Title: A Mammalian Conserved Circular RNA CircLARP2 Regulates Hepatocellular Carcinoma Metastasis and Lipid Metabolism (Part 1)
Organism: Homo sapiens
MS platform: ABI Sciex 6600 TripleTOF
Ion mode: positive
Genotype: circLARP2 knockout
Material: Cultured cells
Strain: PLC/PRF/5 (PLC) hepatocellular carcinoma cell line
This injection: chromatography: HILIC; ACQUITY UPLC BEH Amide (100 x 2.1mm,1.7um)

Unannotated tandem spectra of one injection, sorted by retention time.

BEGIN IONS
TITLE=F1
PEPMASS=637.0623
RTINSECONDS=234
155.014 33
184.063 33
184.076 67
395.329 33
425.028 33
425.054 33
447.027 100
447.051 33
END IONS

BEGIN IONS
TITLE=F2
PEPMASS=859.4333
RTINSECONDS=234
859.016 21
859.296 21
859.362 21
859.428 100
859.469 58
859.523 21
END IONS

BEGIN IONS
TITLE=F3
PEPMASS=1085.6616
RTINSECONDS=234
1085.442 8
1085.668 100
1085.729 22
1085.747 22
END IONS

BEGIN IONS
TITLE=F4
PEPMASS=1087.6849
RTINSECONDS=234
1084.257 3
1085.617 1
1085.742 1
1087.683 100
END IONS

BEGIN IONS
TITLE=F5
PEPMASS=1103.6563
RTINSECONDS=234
1087.595 9
1087.646 9
1087.688 26
1087.734 17
1103.666 100
END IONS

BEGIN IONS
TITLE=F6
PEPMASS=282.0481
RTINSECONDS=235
88.030 100
99.039 100
102.051 100
END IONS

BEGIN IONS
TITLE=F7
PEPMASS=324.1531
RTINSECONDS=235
253.109 50
253.123 100
END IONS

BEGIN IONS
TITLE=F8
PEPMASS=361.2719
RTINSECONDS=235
67.054 67
70.066 33
71.072 67
79.055 33
81.063 33
91.056 100
93.068 33
105.066 33
117.069 33
119.084 67
131.080 33
248.111 33
END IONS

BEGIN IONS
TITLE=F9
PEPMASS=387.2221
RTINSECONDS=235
72.077 100
72.088 20
171.139 20
171.156 20
175.104 20
213.128 40
213.136 20
END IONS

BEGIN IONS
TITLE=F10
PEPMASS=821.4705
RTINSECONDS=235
619.322 20
619.343 20
662.392 20
672.393 20
690.344 40
690.377 80
690.396 20
690.421 60
803.423 20
803.454 20
821.470 100
END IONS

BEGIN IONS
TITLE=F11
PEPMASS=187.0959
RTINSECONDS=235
81.047 100
83.057 50
99.086 50
100.112 50
111.989 100
141.101 50
END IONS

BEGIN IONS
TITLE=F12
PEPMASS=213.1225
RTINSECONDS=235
123.050 100
126.041 100
END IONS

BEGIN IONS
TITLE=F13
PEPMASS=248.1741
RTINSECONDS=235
57.036 19
60.079 10
85.029 100
86.032 66
87.032 66
124.091 19
136.069 19
137.068 10
189.105 10
END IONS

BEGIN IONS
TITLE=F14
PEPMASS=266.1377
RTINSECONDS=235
57.034 4
60.079 5
79.053 2
85.026 100
105.037 13
123.039 2
134.029 4
136.061 2
137.043 2
144.100 2
207.077 2
213.025 2
END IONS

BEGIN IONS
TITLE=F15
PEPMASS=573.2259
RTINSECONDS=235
367.196 100
385.205 100
543.223 100
END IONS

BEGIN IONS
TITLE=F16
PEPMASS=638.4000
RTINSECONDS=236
184.074 100
361.283 10
638.400 38
END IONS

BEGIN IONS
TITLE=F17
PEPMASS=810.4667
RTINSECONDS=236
124.994 1
184.072 16
625.506 1
751.375 3
751.391 1
751.449 1
776.465 1
792.424 1
792.463 3
807.906 1
807.942 1
807.986 1
810.472 100
END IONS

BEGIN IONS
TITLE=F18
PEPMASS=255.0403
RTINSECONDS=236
57.065 25
69.070 25
81.032 25
81.040 25
85.024 100
123.078 25
152.078 25
210.076 25
END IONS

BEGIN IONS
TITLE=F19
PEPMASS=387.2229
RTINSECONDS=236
72.077 100
149.061 20
175.105 20
184.910 20
199.150 20
213.126 40
END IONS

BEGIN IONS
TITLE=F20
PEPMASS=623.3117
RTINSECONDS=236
184.070 50
282.983 25
283.009 100
341.292 75
341.307 100
363.278 25
END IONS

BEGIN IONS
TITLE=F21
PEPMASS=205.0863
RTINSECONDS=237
56.048 100
71.059 100
85.007 100
97.052 100
102.034 100
110.057 100
121.031 100
132.036 100
149.018 100
159.041 100
END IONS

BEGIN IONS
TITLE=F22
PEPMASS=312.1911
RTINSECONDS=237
72.080 100
END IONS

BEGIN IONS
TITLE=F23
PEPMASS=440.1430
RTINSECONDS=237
86.099 100
184.065 100
440.149 100
END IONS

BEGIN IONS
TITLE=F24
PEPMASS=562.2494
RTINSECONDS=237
457.186 67
475.238 100
532.212 33
562.241 67
END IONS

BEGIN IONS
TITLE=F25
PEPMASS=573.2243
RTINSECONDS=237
86.095 12
543.196 12
573.223 100
END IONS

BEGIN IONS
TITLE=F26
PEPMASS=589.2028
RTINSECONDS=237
184.069 25
365.300 25
518.268 25
589.210 100
END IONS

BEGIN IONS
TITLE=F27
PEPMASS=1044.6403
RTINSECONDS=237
339.285 100
END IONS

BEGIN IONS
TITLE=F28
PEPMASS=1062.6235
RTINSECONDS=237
1044.629 50
1044.675 100
END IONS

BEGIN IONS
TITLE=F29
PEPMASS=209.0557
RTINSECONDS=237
59.049 100
138.066 100
END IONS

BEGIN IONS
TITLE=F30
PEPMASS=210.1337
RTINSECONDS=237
59.049 50
70.066 100
77.036 100
106.088 100
118.082 50
119.046 50
121.060 100
148.035 50
164.051 50
164.097 50
END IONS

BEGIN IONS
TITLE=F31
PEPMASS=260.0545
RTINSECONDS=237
56.960 67
98.983 67
110.061 33
128.984 67
128.991 33
216.047 100
END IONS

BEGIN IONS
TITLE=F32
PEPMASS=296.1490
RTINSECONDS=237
40.961 100
46.065 67
100.017 67
100.027 33
118.033 33
149.025 67
END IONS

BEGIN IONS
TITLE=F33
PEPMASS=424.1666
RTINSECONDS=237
89.056 100
239.140 50
END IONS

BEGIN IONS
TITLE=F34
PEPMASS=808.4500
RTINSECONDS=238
184.076 19
805.930 6
808.445 100
END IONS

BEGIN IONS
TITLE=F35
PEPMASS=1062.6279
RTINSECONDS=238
808.449 100
1059.341 100
END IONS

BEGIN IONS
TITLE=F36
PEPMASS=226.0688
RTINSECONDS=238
59.046 100
102.968 100
120.056 100
226.073 100
END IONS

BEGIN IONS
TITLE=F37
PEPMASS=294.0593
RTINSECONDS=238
44.047 100
46.064 50
61.011 50
85.052 50
104.047 50
105.056 50
112.075 50
122.022 50
147.052 50
148.047 50
256.096 50
256.114 50
END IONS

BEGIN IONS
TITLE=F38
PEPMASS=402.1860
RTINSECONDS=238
126.052 100
138.045 33
144.064 33
186.083 67
END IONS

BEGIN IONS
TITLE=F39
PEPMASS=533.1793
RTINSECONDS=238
235.077 3
277.221 3
278.083 100
490.181 3
END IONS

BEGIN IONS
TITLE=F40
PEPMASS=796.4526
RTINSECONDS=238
184.070 32
793.983 11
796.460 100
END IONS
